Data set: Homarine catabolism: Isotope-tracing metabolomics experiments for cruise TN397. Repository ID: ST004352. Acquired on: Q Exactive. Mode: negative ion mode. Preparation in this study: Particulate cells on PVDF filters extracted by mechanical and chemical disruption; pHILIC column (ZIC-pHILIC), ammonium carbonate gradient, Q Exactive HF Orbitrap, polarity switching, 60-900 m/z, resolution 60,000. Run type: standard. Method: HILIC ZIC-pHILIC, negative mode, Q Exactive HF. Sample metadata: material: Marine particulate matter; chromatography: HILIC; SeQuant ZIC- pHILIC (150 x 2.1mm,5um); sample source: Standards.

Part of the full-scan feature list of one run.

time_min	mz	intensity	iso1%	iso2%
0.08	94.9795	1.4e7	-	-
0.08	68.0130	5.9e6	-	-
0.08	80.9640	5.0e6	-	-
0.08	98.0236	3.1e6	-	-
0.08	86.0236	2.9e6	-	-
0.08	116.9275	2.7e6	-	-
0.08	75.0076	1.6e6	-	-
0.08	99.0189	1.4e6	-	-
0.08	125.0347	1.3e6	-	-
0.08	111.0189	1.3e6	-	-
0.08	113.0346	9.7e5	-	-
0.08	114.0186	8.8e5	-	-
0.08	100.0029	7.9e5	-	-
0.08	138.0300	6.2e5	-	-
0.08	100.0393	5.8e5	-	-
0.08	110.0237	5.5e5	-	-
0.08	140.0457	5.4e5	-	-
0.08	112.9982	5.2e5	-	-
0.10	83.0239	7.7e6	-	-
0.10	109.0397	4.9e6	-	-
0.10	65.0133	3.2e6	-	-
0.10	122.0350	2.1e6	-	-
0.10	95.0240	1.8e6	-	-
0.10	82.0287	1.7e6	-	-
0.10	69.0082	1.1e6	-	-
0.10	73.0158	1.1e6	-	-
0.10	74.0236	1.1e6	-	-
0.10	97.0396	1.1e6	-	-
0.10	110.0349	8.4e5	-	-
0.10	124.0506	8.3e5	-	-
0.10	131.0354	7.7e5	-	-
0.10	163.0618	7.1e5	-	-
0.10	118.0401	6.3e5	-	-
0.10	175.0619	5.9e5	-	-
0.10	150.0665	5.4e5	-	-
0.10	94.0287	5.2e5	-	-
0.13	85.9985	4.9e6	-	-
0.13	98.9657	8.4e5	-	-
0.15	96.9687	2.1e6	-	-
0.15	209.9488	1.2e6	-	-
0.16	61.9871	2.3e7	-	-
0.16	61.0174	6.6e5	-	-
0.21	82.0399	1.3e6	-	-
0.21	130.0401	6.4e5	-	-
0.25	61.0166	9.2e5	-	-
0.25	116.9275	5.7e5	-	-
0.27	107.0433	1.1e6	-	-
0.27	121.0509	7.4e5	-	-
0.30	80.9640	1.2e6	-	-
0.40	91.0290	2.2e6	-	-
0.40	109.0396	2.1e6	-	-
0.45	61.0165	7.4e5	-	-
0.45	61.0174	5.0e5	-	-
0.51	80.9640	9.9e5	-	-
0.51	96.9687	8.5e5	-	-
0.63	61.0165	8.2e5	-	-
0.73	61.9871	4.6e6	-	-
0.73	61.0174	6.4e5	-	-
0.77	109.0396	2.0e6	-	-
0.79	61.9871	4.4e6	-	-
0.80	116.9275	6.1e5	-	-
0.82	91.0290	2.1e6	-	-
0.82	82.0399	1.6e6	-	-
0.82	80.9640	9.3e5	-	-
0.82	121.0509	5.8e5	-	-
0.82	124.0506	5.7e5	-	-
0.93	61.9871	4.7e6	-	-
1.01	80.9640	9.0e5	-	-
1.07	61.0174	5.9e5	-	-
1.10	116.9275	5.9e5	-	-
1.13	118.0400	6.5e5	-	-
1.14	91.0290	2.4e6	-	-
1.14	109.0396	2.4e6	7	-
1.14	92.0243	1.6e6	-	-
1.14	132.0557	1.4e6	-	-
1.14	120.0557	1.1e6	-	-
1.14	107.0433	1.0e6	6	-
1.14	105.0447	8.9e5	-	-
1.14	121.0509	8.0e5	-	-
1.14	131.0353	7.3e5	-	-
1.14	133.0510	6.9e5	10	-
1.14	122.0349	5.9e5	-	-
1.14	147.0667	5.7e5	7	-
1.14	66.0085	5.6e5	-	-
1.19	116.9275	5.8e5	-	-
1.22	61.9871	4.5e6	-	-
1.22	298.9432	1.0e6	-	-
1.25	80.9640	8.8e5	-	-
1.27	61.0166	9.8e5	-	-
1.28	149.0269	2.9e6	8	4
1.28	413.0772	6.0e5	17	10
1.28	61.0174	5.7e5	-	-
1.30	144.9638	8.1e5	-	-
1.33	61.9871	4.4e6	-	-
1.39	157.1226	1.5e6	10	-
1.39	261.1345	5.5e5	18	-
1.42	81.0446	9.5e5	5	-
1.42	107.0433	8.3e5	-	-
1.42	124.0506	6.6e5	-	-
1.45	247.1188	1.7e6	13	-
1.45	143.1069	1.3e6	8	-
1.45	80.9640	8.7e5	-	-
1.45	99.0076	5.7e5	-	-
1.45	161.0813	5.5e5	-	-
1.46	231.0873	1.2e6	10	-
1.48	149.0269	3.8e6	7	5
1.49	281.0525	1.1e7	10	9
1.51	107.0433	9.3e5	-	-
1.56	129.0911	9.0e5	7	-
1.57	233.1029	1.1e6	10	-
1.60	82.0399	2.0e6	-	-
1.60	92.0243	1.7e6	-	-
1.60	105.0447	8.5e5	-	-
1.60	217.0715	7.5e5	11	-
1.60	66.0085	5.5e5	-	-
1.60	76.9868	5.3e5	-	-
1.63	163.0757	2.0e6	11	-
1.63	112.9845	1.2e6	-	-
1.63	99.0076	8.9e5	-	-
1.65	171.0479	4.7e6	9	3
1.65	205.0359	3.0e6	9	9
1.65	127.0577	6.5e5	-	-
1.68	61.9871	4.7e6	-	-
1.71	131.0354	6.5e5	-	-
1.74	137.0234	8.0e7	7	1
1.74	93.0334	2.5e7	6	-
1.74	61.9871	5.1e6	-	-
1.74	115.0754	4.0e6	6	-
1.74	61.0007	7.0e5	-	-
1.75	73.0283	1.5e6	-	-
1.75	61.0174	7.0e5	-	-
1.80	107.0491	4.5e6	9	-
1.80	61.0167	1.0e6	-	-
1.81	201.0765	5.1e5	11	-
1.83	145.0861	2.4e6	7	-
1.87	91.0290	1.7e6	-	-
1.90	147.0113	1.2e7	6	4
1.92	161.0812	4.2e6	9	-
1.93	61.9871	4.9e6	-	-
1.93	217.0715	6.9e5	-	-
1.93	90.0086	5.8e5	-	-
1.96	99.0076	3.9e7	5	1
1.96	145.0498	2.8e7	7	1
2.01	101.0233	1.4e7	4	-
2.04	109.0396	2.0e6	-	-
2.04	76.9869	7.5e5	-	-
2.07	101.0597	5.3e6	5	-
2.08	131.0704	2.8e7	7	-
2.08	85.0283	2.2e6	4	-
2.13	105.0447	6.2e5	-	-
2.15	61.0008	6.7e5	-	-
2.16	61.9871	5.2e6	-	-
2.18	149.0269	6.0e7	5	5
2.19	137.9396	6.2e5	-	-
2.21	147.0654	1.5e7	6	-
2.21	121.0285	1.2e7	7	-
2.21	107.0352	3.3e6	4	-
2.21	109.0396	2.6e6	-	-
2.21	82.0399	2.3e6	-	-
2.21	92.0243	2.1e6	-	-
2.21	132.0557	1.6e6	-	-
2.21	120.0557	1.2e6	9	-
2.21	107.0433	1.2e6	4	-
2.21	68.0130	1.1e6	-	-
2.21	80.9640	9.7e5	-	-
2.21	111.0553	7.7e5	-	-
2.21	66.0085	7.6e5	-	-
2.21	82.0287	7.3e5	-	-
2.21	123.0553	6.0e5	-	-
2.21	150.0665	6.0e5	-	-
2.21	122.0348	5.5e5	-	-
2.22	91.0209	6.0e6	-	-
2.22	91.0290	2.6e6	-	-
2.22	83.0127	5.1e5	-	-
2.24	171.0663	6.6e5	-	-
2.25	130.0401	7.0e5	-	-
2.27	99.0076	4.3e7	4	1
2.27	131.0340	2.5e7	5	1
2.27	61.9871	4.7e6	-	-
2.27	201.0401	5.1e5	-	-
2.28	103.0390	2.6e7	4	3
2.28	117.0547	1.0e7	5	-
2.28	87.0440	9.0e6	3	-
2.28	85.0283	3.0e6	-	-
2.28	189.0764	2.0e6	-	-
2.28	113.0597	1.8e6	-	-
2.28	157.0500	1.5e6	-	-
2.28	129.0547	1.4e6	6	-
2.28	333.1194	5.3e5	-	-
2.28	159.0665	5.1e5	-	-
2.30	80.9157	2.7e6	-	-
2.30	78.9177	2.2e6	-	-
2.30	185.0450	8.1e5	-	-
2.31	61.0165	9.6e5	-	-
2.35	134.0463	8.9e5	-	-
2.44	61.9871	4.1e6	-	-
2.44	91.0290	1.7e6	-	-
2.44	115.0390	1.6e6	6	-
2.48	61.9871	4.0e6	-	-
2.70	61.0173	5.7e5	-	-
2.72	130.0401	6.2e5	-	-
2.87	82.0399	1.9e6	-	-
2.87	61.0166	8.3e5	-	-
2.91	121.0509	6.6e5	-	-
2.91	131.0354	6.1e5	-	-
3.01	80.9640	8.7e5	-	-
3.04	61.9871	4.5e6	-	-
3.04	125.0346	3.9e6	5	-
3.05	241.0830	7.1e5	14	-
3.08	61.9871	4.2e6	-	-
3.10	107.0352	2.6e6	-	-
3.10	109.0396	2.2e6	-	-
3.10	91.0290	2.1e6	-	-
3.10	82.0399	1.7e6	-	-
3.10	120.0557	1.1e6	-	-
3.10	130.0401	9.2e5	-	-
3.10	105.0447	8.0e5	-	-
3.25	91.0290	2.6e6	-	-
3.25	82.0399	2.0e6	-	-
3.25	92.0243	1.6e6	-	-
3.25	107.0433	1.2e6	-	-
3.25	120.0556	1.1e6	-	-
3.25	81.0447	1.1e6	-	-
3.25	136.0507	7.8e5	8	-
3.25	61.0174	7.1e5	-	-
3.25	66.0085	6.7e5	-	-
3.32	61.9871	4.4e6	-	-
3.32	115.0390	6.0e5	-	-
3.42	61.0173	8.0e5	-	-
3.48	138.0663	1.1e6	-	-
3.48	108.0556	6.6e5	-	-
3.57	61.9871	3.9e6	-	-
3.62	82.0399	1.8e6	-	-
3.62	131.0354	7.2e5	-	-
3.69	91.0290	1.9e6	-	-
3.75	73.0283	8.6e6	3	-
3.82	126.9040	4.1e7	-	-
3.82	188.9048	7.9e5	-	-
3.82	380.7143	6.4e5	-	-
3.87	61.0175	7.4e5	-	-
3.88	61.0165	1.0e6	-	-
3.90	61.9871	7.7e6	-	-
3.93	134.0462	5.0e6	5	-
3.93	96.9687	5.6e5	-	-
3.93	250.0946	5.5e5	-	-
3.96	164.1073	2.8e6	10	-
4.08	82.0399	1.8e6	-	-
4.11	61.0165	9.6e5	-	-
4.13	61.9871	5.2e6	-	-
4.16	135.9441	1.9e6	-	-
4.22	61.9871	5.4e6	-	-
4.22	61.0172	9.7e5	-	-
4.22	101.0772	5.3e5	-	-
4.28	61.9871	5.6e6	-	-
4.41	61.9871	5.8e6	-	-
4.45	106.0400	2.5e7	5	1
4.45	83.0239	5.6e6	-	-
4.45	107.0352	4.5e6	4	-
4.45	109.0396	3.1e6	-	-
4.45	91.0290	2.6e6	8	-
4.45	92.0243	2.1e6	-	-
4.45	145.0511	1.7e6	-	-
4.45	68.0130	1.4e6	-	-
4.45	120.0557	1.3e6	-	-
4.45	105.0447	1.1e6	-	-
4.45	133.0510	1.0e6	-	-
4.45	121.0509	9.9e5	-	-
4.45	123.0553	8.9e5	-	-
4.45	130.0401	8.9e5	-	-
4.45	136.0507	8.8e5	-	-
4.45	124.0506	8.8e5	-	-
4.45	131.0354	8.8e5	-	-
4.45	134.0350	8.7e5	-	-
4.45	118.0400	7.9e5	-	-
4.45	148.0508	7.8e5	-	-
4.45	122.0349	7.8e5	-	-
4.45	111.0553	7.7e5	-	-
4.45	147.0668	7.4e5	-	-
4.45	150.0664	7.3e5	-	-
4.45	95.0240	7.1e5	-	-
4.45	163.0618	7.1e5	-	-
4.45	108.0556	7.0e5	-	-
4.45	86.0236	6.2e5	-	-
4.45	96.0557	6.2e5	-	-
4.45	65.9974	6.1e5	-	-
4.45	159.0668	5.5e5	-	-
4.47	132.0558	1.7e6	-	-
4.47	171.0669	5.3e5	-	-
4.48	283.2645	6.4e5	-	-
4.50	62.9961	6.1e6	-	-
4.50	135.9442	2.0e6	-	-
4.51	61.0165	1.5e6	-	-
4.53	65.0133	2.0e6	-	-
4.53	82.0399	1.8e6	-	-
4.58	61.9871	5.8e6	-	-
4.61	255.2331	9.5e5	-	-
4.67	100.9698	2.2e6	-	-
4.67	135.9442	1.8e6	-	-
4.67	100.7621	5.0e5	-	-
4.68	61.9871	6.0e6	-	-
4.68	101.0777	1.4e6	-	-
4.68	61.0174	1.1e6	-	-
4.71	76.9868	1.5e6	-	-
4.71	66.0085	9.1e5	-	-
4.71	71.0127	5.4e5	-	-
4.73	128.0343	6.5e5	-	-
4.74	61.9871	6.4e6	-	-
4.76	61.0007	8.3e5	-	-
4.76	171.0669	5.4e5	-	-
4.77	135.0303	4.1e6	-	-
4.79	61.9960	9.8e5	-	-
4.83	83.0239	3.4e6	-	-
4.83	110.0349	9.2e5	-	-
4.83	133.0510	8.4e5	-	-
4.83	136.0507	7.7e5	-	-
4.83	138.0664	5.5e5	-	-
4.88	248.9733	3.7e7	2	-
4.88	83.0127	2.6e6	-	-
4.88	124.0506	5.7e5	-	-
4.89	131.0354	9.2e5	-	-
4.89	130.0401	8.1e5	-	-
4.89	123.0554	5.6e5	-	-
4.91	101.0426	1.2e6	-	-
4.91	119.0339	5.2e5	-	-
4.94	103.0275	4.4e6	-	-
4.94	83.0127	2.5e6	-	-
4.94	100.0394	1.3e6	-	-
4.96	101.0042	1.2e6	-	-
4.96	87.0440	1.1e6	-	-
4.97	62.9961	5.5e6	-	-
5.03	203.0557	1.0e6	-	-
5.08	82.0399	2.6e6	-	-
5.11	61.9871	6.9e6	-	-
5.11	101.2856	7.5e5	-	-
5.11	100.7619	6.8e5	-	-
5.12	101.0233	6.4e8	5	-
5.12	61.9952	8.4e6	-	-
5.14	117.0182	1.0e6	-	-
5.15	83.0239	2.3e6	-	-
5.18	106.0400	2.4e7	-	-
5.18	91.0291	2.8e6	-	-
5.18	65.0133	2.5e6	-	-
5.18	82.0399	2.2e6	-	-
5.18	92.0243	1.7e6	-	-
5.18	132.0557	1.6e6	-	-
5.18	101.0758	1.4e6	-	-
5.18	120.0557	1.3e6	-	-
5.18	131.0353	9.3e5	-	-
5.18	130.0401	8.2e5	-	-
5.18	136.0507	8.0e5	-	-
5.18	111.0552	6.9e5	-	-
5.18	107.0240	5.4e5	-	-
5.18	157.0512	5.3e5	-	-
5.18	108.0191	5.2e5	-	-
5.18	69.0082	5.1e5	-	-
5.20	76.9869	1.1e6	-	-
5.20	66.0085	9.9e5	-	-
5.20	90.0087	5.1e5	-	-
5.29	134.0463	9.6e6	6	-
5.29	87.0440	1.2e6	-	-
5.32	61.0009	7.8e5	-	-
5.32	100.7621	5.2e5	-	-
5.35	101.0778	1.2e6	-	-
5.35	61.0175	1.2e6	-	-
5.36	100.9698	2.5e6	-	-
5.44	61.0166	1.7e6	-	-
5.44	101.0759	1.4e6	-	-
5.51	101.0426	5.5e5	-	-
5.59	135.9442	1.7e6	-	-
5.67	112.0506	4.8e6	5	-
5.68	82.0399	1.6e6	-	-
5.68	130.0401	1.1e6	-	-
5.68	68.0130	1.0e6	-	-
5.68	123.0554	7.0e5	-	-
5.68	122.0350	6.2e5	-	-
5.71	61.0166	1.0e6	-	-
5.74	109.0397	2.5e6	-	-
5.74	131.0354	8.0e5	-	-
5.74	136.0507	7.6e5	-	-
5.74	134.0351	5.9e5	-	-
5.76	107.0352	3.2e6	5	-
5.76	145.0512	1.2e6	-	-
5.76	105.0447	9.9e5	-	-
5.76	163.0618	6.4e5	-	-
5.85	82.0399	2.0e6	-	-
5.85	66.0085	6.1e5	-	-
5.85	82.0287	5.6e5	-	-
5.89	61.9871	5.3e6	-	-
5.94	128.0343	1.5e6	-	-
5.95	61.0175	7.0e5	-	-
6.13	172.0067	1.7e7	7	4
6.16	61.0167	9.6e5	-	-
6.19	61.9871	5.1e6	-	-
6.19	83.0239	3.0e6	-	-
6.19	131.0354	7.7e5	-	-
6.27	80.9640	1.1e6	-	-
6.37	137.9396	1.1e6	-	-
6.39	155.0090	8.9e6	-	-
6.39	111.0189	8.2e6	-	-
6.39	82.0399	1.6e6	-	-
